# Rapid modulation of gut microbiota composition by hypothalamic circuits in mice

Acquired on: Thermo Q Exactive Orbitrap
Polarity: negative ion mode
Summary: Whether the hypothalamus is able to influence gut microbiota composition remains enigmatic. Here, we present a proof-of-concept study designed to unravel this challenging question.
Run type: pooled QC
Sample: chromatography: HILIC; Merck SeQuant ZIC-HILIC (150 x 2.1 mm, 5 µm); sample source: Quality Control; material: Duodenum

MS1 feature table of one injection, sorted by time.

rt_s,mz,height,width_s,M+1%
1877,350.1256,2.5e4,29,-
1877,128.9308,2.2e4,26,-
1880,66.0097,4.3e5,26,-
1880,255.0876,3.0e4,139,-
1880,375.2758,2.8e4,42,-
1880,144.9710,1.6e4,23,-
1883,228.9010,3.8e4,100,-
1883,144.0314,2.5e4,84,-
1883,178.8437,2.2e4,36,-
1887,120.0215,2.9e4,149,-
1887,145.0162,2.2e4,32,-
1887,91.0169,2.0e4,23,-
1890,90.9812,1.6e5,71,-
1890,132.9842,2.3e4,19,-
1890,117.9300,2.3e4,29,-
1890,112.0055,2.1e4,32,-
1890,213.9381,2.1e4,39,-
1893,182.9734,5.2e4,36,-
1893,146.0294,2.7e4,42,-
1893,132.9860,2.3e4,29,-
1893,204.9326,2.3e4,36,-
1893,203.0361,2.2e4,29,-
1893,247.9889,2.1e4,19,-
1893,128.9955,2.1e4,32,-
1896,134.0506,2.9e4,39,-
1896,201.8024,1.8e4,32,-
1900,103.0410,3.1e4,94,-
1900,94.0121,3.1e4,26,-
1900,157.0517,2.6e4,52,-
1903,146.9731,6.1e4,75,-
1903,163.8407,3.4e4,49,-
1903,177.9141,2.2e4,49,-
1903,162.8437,2.2e4,20,-
1903,173.0940,1.9e4,29,-
1903,201.0778,1.8e4,61,-
1903,159.9731,1.5e4,16,-
1906,183.0571,5.7e4,36,-
1909,61.9901,6.8e4,23,-
1913,228.9037,3.6e4,16,-
1913,129.9375,3.2e4,65,-
1913,215.0332,3.1e4,55,-
1913,350.1256,2.8e4,68,-
1913,216.8808,2.7e4,23,-
1913,327.2331,2.6e4,61,-
1913,187.0622,2.5e4,36,-
1913,189.0419,2.4e4,71,-
1913,156.0676,2.3e4,29,-
1913,174.9786,2.3e4,26,-
1913,179.0222,2.1e4,36,-
1913,280.8540,2.1e4,20,-
1916,82.9724,5.0e5,52,-
1916,119.9501,5.3e4,26,-
1916,166.8340,1.6e4,32,-
1926,90.9817,1.4e5,32,-
1929,211.0364,2.8e4,55,-
1929,112.9556,1.8e4,32,-
1932,128.0115,1.4e5,26,-
1932,140.0114,8.6e4,91,-
1932,112.9919,6.0e4,29,-
1932,142.0157,4.6e4,45,-
1932,127.0050,4.5e4,58,-
1932,124.0086,3.8e4,29,-
1932,120.9292,2.1e4,42,-
1932,147.0211,2.0e4,49,-
1935,92.0105,4.0e4,52,-
1935,99.0096,3.0e4,19,-
1935,201.0778,2.9e4,19,-
1935,197.0439,2.5e4,26,-
1935,147.9714,2.5e4,29,-
1935,178.0117,2.1e4,36,-
1938,91.0274,1.7e5,65,-
1938,137.0004,6.8e4,52,-
1938,183.0549,6.8e4,68,-
1938,197.0231,3.1e4,152,-
1938,183.0186,2.2e4,26,-
1938,123.0628,2.0e4,32,-
1938,375.2753,2.0e4,29,-
1938,316.9115,1.9e4,23,-
1942,339.9277,3.9e4,26,-
1942,152.0112,2.6e4,42,-
1942,159.0786,2.5e4,26,-
1942,195.9544,2.3e4,39,-
1942,148.0164,1.9e4,20,-
1945,112.9827,6.7e4,36,-
1945,193.0875,3.2e4,33,-
1945,160.0627,2.8e4,20,-
1945,86.9973,2.8e4,32,-
1945,154.0521,2.5e4,36,-
1945,224.0416,2.5e4,26,-
1945,179.0217,2.4e4,16,-
1945,145.0162,2.2e4,36,-
1945,113.0193,2.0e4,55,-
1948,170.8718,2.0e4,45,-
1952,182.9244,6.6e4,20,-
1952,137.0002,5.3e4,26,-
1952,228.9035,3.6e4,26,-
1952,98.9077,2.5e4,32,-
1952,187.0265,2.4e4,65,-
1955,140.0113,7.7e4,16,-
1955,225.8903,2.1e4,26,-
1958,91.0100,8.1e4,16,-
1958,182.9703,3.9e4,23,-
1958,134.0506,2.5e4,16,-
1958,162.0570,2.2e4,42,-
1961,66.0097,4.1e5,16,-
1961,263.8909,2.8e4,32,-
1961,104.0363,2.8e4,36,-
